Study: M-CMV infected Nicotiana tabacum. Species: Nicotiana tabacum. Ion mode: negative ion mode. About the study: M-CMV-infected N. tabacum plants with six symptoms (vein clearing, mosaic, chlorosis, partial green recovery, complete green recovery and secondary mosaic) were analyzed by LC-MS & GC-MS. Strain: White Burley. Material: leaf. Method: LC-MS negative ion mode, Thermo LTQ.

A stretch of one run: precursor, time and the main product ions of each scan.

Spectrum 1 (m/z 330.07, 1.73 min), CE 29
large [>40%]	312.16
medium [10-40%]	313.23
small [<10%]	134.94 133.91

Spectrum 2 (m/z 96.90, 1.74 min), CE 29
large [>40%]	96.73
small [<10%]	52.68

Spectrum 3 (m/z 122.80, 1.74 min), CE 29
large [>40%]	122.86
medium [10-40%]	77.84
small [<10%]	103.83 96.02 78.91 72.88 59.73

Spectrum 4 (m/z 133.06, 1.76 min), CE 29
large [>40%]	132.89
small [<10%]	114.65

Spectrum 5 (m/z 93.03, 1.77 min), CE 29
large [>40%]	92.76
small [<10%]	73.91 72.94

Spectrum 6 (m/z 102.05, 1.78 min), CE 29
large [>40%]	101.82
small [<10%]	73.91 72.85

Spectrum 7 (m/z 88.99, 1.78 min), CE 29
large [>40%]	88.82
small [<10%]	74.81

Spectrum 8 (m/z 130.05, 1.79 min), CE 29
large [>40%]	129.88
small [<10%]	112.90 110.96 84.71 56.83

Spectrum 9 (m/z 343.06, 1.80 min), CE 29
large [>40%]	328.09 180.96
medium [10-40%]	182.03 165.94
small [<10%]	329.15 326.07 307.26 164.97 148.91 128.94 122.77

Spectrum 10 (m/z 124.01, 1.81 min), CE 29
large [>40%]	79.55 61.68
medium [10-40%]	123.86 104.78 103.98
small [<10%]	105.92 92.88 91.98 59.74

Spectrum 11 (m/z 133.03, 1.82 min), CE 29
large [>40%]	132.92
small [<10%]	114.86

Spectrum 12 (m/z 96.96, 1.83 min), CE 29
large [>40%]	96.76
small [<10%]	52.75

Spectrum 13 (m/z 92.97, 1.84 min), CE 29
large [>40%]	92.82
medium [10-40%]	91.79

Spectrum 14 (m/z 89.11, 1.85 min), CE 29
large [>40%]	88.78
small [<10%]	74.87

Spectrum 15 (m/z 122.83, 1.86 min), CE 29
large [>40%]	122.89
small [<10%]	104.87 103.94 90.05 77.73 60.95 58.71

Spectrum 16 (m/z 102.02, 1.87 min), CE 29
large [>40%]	101.84
small [<10%]	83.91 70.91 57.91

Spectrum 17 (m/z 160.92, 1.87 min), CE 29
large [>40%]	116.76
medium [10-40%]	161.06 142.93 132.80 130.83 112.89 100.89 72.92
small [<10%]	129.93 96.80 88.87 58.75

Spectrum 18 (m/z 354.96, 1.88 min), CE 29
large [>40%]	311.12

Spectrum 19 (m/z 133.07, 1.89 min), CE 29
large [>40%]	132.92
small [<10%]	114.96 88.95

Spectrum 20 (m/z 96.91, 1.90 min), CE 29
large [>40%]	96.69
small [<10%]	52.78

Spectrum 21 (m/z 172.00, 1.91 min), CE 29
large [>40%]	172.05 153.96 152.97

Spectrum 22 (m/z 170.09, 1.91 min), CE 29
large [>40%]	170.11 152.99 151.99
small [<10%]	154.01 71.81

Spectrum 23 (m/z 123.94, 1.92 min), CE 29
large [>40%]	123.94 79.72 61.80
medium [10-40%]	104.85 104.19 79.12
small [<10%]	91.76 60.95

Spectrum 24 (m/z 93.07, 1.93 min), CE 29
large [>40%]	92.80
small [<10%]	91.78

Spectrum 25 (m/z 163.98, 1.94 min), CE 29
large [>40%]	163.87 146.87

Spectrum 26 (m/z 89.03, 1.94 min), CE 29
large [>40%]	88.73
small [<10%]	75.97 70.91

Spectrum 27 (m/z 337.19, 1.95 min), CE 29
large [>40%]	190.97
small [<10%]	162.89

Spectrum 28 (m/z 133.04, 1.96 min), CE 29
large [>40%]	132.89
small [<10%]	114.85 88.91

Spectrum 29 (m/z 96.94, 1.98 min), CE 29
large [>40%]	96.70
small [<10%]	52.79

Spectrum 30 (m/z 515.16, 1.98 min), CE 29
large [>40%]	353.06 190.85
medium [10-40%]	395.18 354.16
small [<10%]	497.23 396.17 341.02 192.04 179.04

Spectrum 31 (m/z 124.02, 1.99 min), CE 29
large [>40%]	79.55 61.74
medium [10-40%]	123.83 104.74
small [<10%]	105.76 104.01 91.89 59.78

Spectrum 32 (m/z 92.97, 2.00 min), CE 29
large [>40%]	92.81
small [<10%]	60.95

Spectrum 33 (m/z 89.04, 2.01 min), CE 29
large [>40%]	88.75
small [<10%]	74.90

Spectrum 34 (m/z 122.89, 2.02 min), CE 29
large [>40%]	122.85
small [<10%]	104.92 77.77 59.82 58.88

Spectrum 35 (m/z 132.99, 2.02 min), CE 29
large [>40%]	132.81
small [<10%]	114.86 114.01 104.85 87.95

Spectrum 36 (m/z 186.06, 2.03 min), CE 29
large [>40%]	124.85
small [<10%]	186.05 168.98 167.87 166.92 125.92

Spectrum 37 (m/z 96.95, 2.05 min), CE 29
large [>40%]	96.73
small [<10%]	52.74

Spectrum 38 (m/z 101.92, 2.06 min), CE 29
large [>40%]	101.87 100.82

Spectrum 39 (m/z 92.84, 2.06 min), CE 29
large [>40%]	92.76
small [<10%]	61.99 60.91

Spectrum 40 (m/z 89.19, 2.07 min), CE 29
large [>40%]	88.82
medium [10-40%]	87.87

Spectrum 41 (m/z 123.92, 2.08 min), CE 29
large [>40%]	79.73 61.76
medium [10-40%]	123.90 104.81
small [<10%]	103.99 92.78 78.92 59.86

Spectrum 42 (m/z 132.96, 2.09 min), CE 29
large [>40%]	132.92
small [<10%]	114.84

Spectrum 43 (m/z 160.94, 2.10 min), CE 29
large [>40%]	116.69
medium [10-40%]	160.96 142.88 132.83 130.83 100.84 72.73
small [<10%]	130.12 114.80 112.92 96.84 88.77 82.80 58.83

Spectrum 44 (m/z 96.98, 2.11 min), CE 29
large [>40%]	96.67
small [<10%]	52.78

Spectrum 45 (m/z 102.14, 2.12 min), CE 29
large [>40%]	101.80
small [<10%]	73.89

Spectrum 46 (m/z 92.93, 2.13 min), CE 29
large [>40%]	92.76
small [<10%]	73.92 61.92

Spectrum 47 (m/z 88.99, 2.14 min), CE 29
large [>40%]	88.77
small [<10%]	74.74

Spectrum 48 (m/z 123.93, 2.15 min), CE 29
large [>40%]	79.67 61.77
medium [10-40%]	123.83 104.88
small [<10%]	103.86 91.82 78.54 61.16

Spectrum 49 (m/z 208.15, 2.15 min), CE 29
large [>40%]	164.04
medium [10-40%]	121.00 119.95
small [<10%]	189.84 165.09 146.04 144.92 119.01

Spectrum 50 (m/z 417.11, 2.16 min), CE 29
large [>40%]	208.02

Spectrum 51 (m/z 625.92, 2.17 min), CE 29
large [>40%]	416.27 415.25
medium [10-40%]	417.34 414.33
small [<10%]	607.48 606.54 596.53 553.76 538.62 479.51 478.23 371.16 306.34 207.79
